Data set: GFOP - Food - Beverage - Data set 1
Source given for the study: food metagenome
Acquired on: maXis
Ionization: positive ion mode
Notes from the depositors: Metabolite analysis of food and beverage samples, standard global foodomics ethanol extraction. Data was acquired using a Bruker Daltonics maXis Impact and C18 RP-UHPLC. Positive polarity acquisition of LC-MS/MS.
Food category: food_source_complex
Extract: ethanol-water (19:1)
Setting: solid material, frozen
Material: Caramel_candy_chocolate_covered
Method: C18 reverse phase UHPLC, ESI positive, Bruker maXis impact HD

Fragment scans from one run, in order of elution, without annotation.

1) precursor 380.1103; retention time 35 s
110.0715(22)|137.0818(20)|138.0639(155)|163.0591(31)|181.0716(906)|182.0759(73)|182.9970(20)|202.0482(40)|203.0534(999)|204.0538(30)|219.0187(42)|219.0492(27)|221.0639(221)|237.0300(88)|255.0385(135)|256.0441(21)|273.0499(529)|274.0511(44)|297.0482(36)|315.0629(25)

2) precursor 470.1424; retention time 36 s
109.0282(39)|110.0298(10)|127.0390(22)|138.0656(66)|181.0716(999)|182.0742(105)|219.0163(11)|237.0299(37)|253.0736(14)|255.0390(71)|273.0500(138)|274.0527(10)|279.0349(12)|289.1240(17)|291.0509(12)|293.0628(70)|294.0621(11)|297.0517(29)|311.0732(101)|315.0597(17)|347.0933(12)|374.0960(13)|399.0818(45)|400.0896(11)|403.1081(18)|405.1037(14)|417.0935(200)|418.0997(45)|421.1198(13)|435.1031(35)|467.1600(28)|468.1609(12)

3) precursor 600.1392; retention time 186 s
123.0438(129)|124.0474(27)|139.0384(516)|140.0422(43)|147.0433(29)|151.0407(12)|165.0541(123)|166.0560(16)|169.0488(16)|181.0489(13)|207.0655(47)|249.0723(13)|273.0726(25)|291.0862(999)|292.0893(163)|293.0919(20)|310.0593(37)|311.0549(13)|313.0682(402)|314.0696(33)|319.0621(14)|328.0690(27)|331.0770(27)|343.0491(12)|347.0445(53)|361.0618(11)|365.0522(38)|481.0760(11)

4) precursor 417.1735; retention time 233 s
157.0177(12)|177.0048(14)|178.0498(16)|185.0430(18)|191.0320(13)|201.0076(14)|259.0450(13)|273.1337(48)|287.0702(15)|307.1096(22)|329.0841(21)|347.0926(17)|349.1157(13)|355.1733(153)|356.1718(19)|357.1489(48)|399.1615(21)|417.1730(999)

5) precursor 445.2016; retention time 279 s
297.0429(53)|383.2085(145)|445.2047(999)

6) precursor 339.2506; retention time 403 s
337.2085(56)|339.2502(999)

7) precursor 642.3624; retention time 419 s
83.0868(30)|110.0618(23)|122.0589(52)|134.0525(28)|140.0703(55)|152.0698(96)|170.0805(61)|188.0913(388)|189.0920(27)|206.1016(97)|207.1086(25)|220.0382(69)|250.0454(32)|276.0666(37)|286.9842(47)|294.0735(80)|339.2292(26)|339.2902(999)|340.2926(207)|463.2183(64)|540.3076(111)|541.3097(43)|558.3182(449)|559.3235(133)|560.3277(37)|588.3314(47)|606.3428(104)|624.3577(33)

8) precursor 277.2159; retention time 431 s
81.0701(143)|95.0866(130)|104.1077(253)|112.9926(125)|124.9984(234)|131.0009(287)|136.9299(278)|139.0309(112)|154.9404(205)|162.9483(193)|172.9521(158)|184.0721(999)|190.9655(223)|198.9688(269)|216.9773(290)|228.9774(144)|258.0420(133)

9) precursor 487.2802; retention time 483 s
135.1163(48)|148.9962(207)|176.9931(38)|223.0318(52)|337.2090(44)|339.2902(235)|340.2944(48)|379.2931(47)|441.2399(34)|487.2812(999)

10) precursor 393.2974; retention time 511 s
140.1430(129)|321.2437(37)|393.2985(999)

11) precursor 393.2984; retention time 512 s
95.0479(53)|140.1429(192)|393.2984(999)

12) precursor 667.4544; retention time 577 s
449.3224(52)|664.4868(64)|667.4542(999)

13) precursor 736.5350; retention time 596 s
184.0717(5)|482.3050(5)|556.4628(5)|597.4850(6)|736.5338(999)

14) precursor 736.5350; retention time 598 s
184.0718(19)|308.2955(18)|339.2903(25)|482.3069(12)|597.4832(21)|619.4670(52)|620.4769(17)|635.5240(14)|717.4373(19)|718.4447(14)|733.4449(29)|734.4498(13)|734.5414(12)|736.5345(999)

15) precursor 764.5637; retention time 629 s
184.0731(15)|482.3037(7)|493.3502(7)|764.5650(999)

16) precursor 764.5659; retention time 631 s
184.0726(75)|764.5634(999)

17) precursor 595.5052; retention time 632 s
70.0672(55)|115.0865(999)|116.0910(114)|141.0670(135)|305.2927(47)|333.2926(134)|334.2948(54)|351.3017(517)|352.2995(65)|353.3010(53)|369.3100(69)

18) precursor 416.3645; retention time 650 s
122.0727(15)|123.0790(27)|135.0811(21)|137.0587(25)|138.0689(11)|150.0668(168)|151.0747(999)|152.0794(150)|163.0741(27)|163.1113(11)|164.0831(19)|165.0876(14)|177.0892(73)|178.0967(13)|191.1060(176)|192.1094(16)|205.1219(26)|373.3091(13)|416.3661(295)

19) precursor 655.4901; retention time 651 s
319.2264(175)|337.2744(75)|375.2520(72)|521.3773(46)|655.4950(999)

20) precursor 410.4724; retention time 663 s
156.1434(20)|242.2483(17)|242.2787(16)|408.4216(126)|410.4718(999)

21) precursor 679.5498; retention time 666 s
339.2507(39)|342.3145(25)|676.5502(142)|677.5523(82)|679.5493(999)

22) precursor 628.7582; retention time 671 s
313.2722(150)|319.2252(374)|355.2879(148)|375.2533(318)|380.2423(92)|381.2963(68)|494.4240(67)|521.4556(73)|628.7605(999)

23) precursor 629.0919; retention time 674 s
144.0792(49)|389.2496(52)|530.3895(68)|586.4416(123)|629.0935(999)

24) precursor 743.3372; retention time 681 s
95.0856(42)|263.2366(56)|271.1881(54)|293.1720(24)|306.2801(105)|337.2731(71)|465.3956(65)|466.3961(23)|549.4159(24)|575.4282(999)|576.4324(365)|577.4324(43)|599.5060(622)|600.5075(345)|601.5113(44)|740.5122(24)

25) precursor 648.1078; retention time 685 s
535.4313(40)|645.4979(44)|648.1046(999)

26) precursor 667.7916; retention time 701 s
351.2222(37)|447.2938(36)|651.4340(45)|652.1088(40)|665.5303(38)|667.7892(999)

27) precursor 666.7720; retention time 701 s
651.7702(110)|666.7711(999)

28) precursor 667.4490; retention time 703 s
132.9853(39)|438.2881(56)|447.2880(33)|601.4893(47)|667.4493(999)

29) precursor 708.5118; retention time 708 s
439.2029(102)|440.2089(28)|495.1667(20)|495.2661(589)|496.2702(200)|497.2726(44)|551.1887(16)|551.3287(877)|552.1986(13)|552.2680(19)|552.3302(340)|553.3354(74)|577.4489(45)|607.3914(999)|608.3942(441)|609.4025(129)|610.4060(14)|663.4529(954)|664.4572(455)|665.4619(113)|708.5083(32)

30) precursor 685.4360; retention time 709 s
685.4359(999)
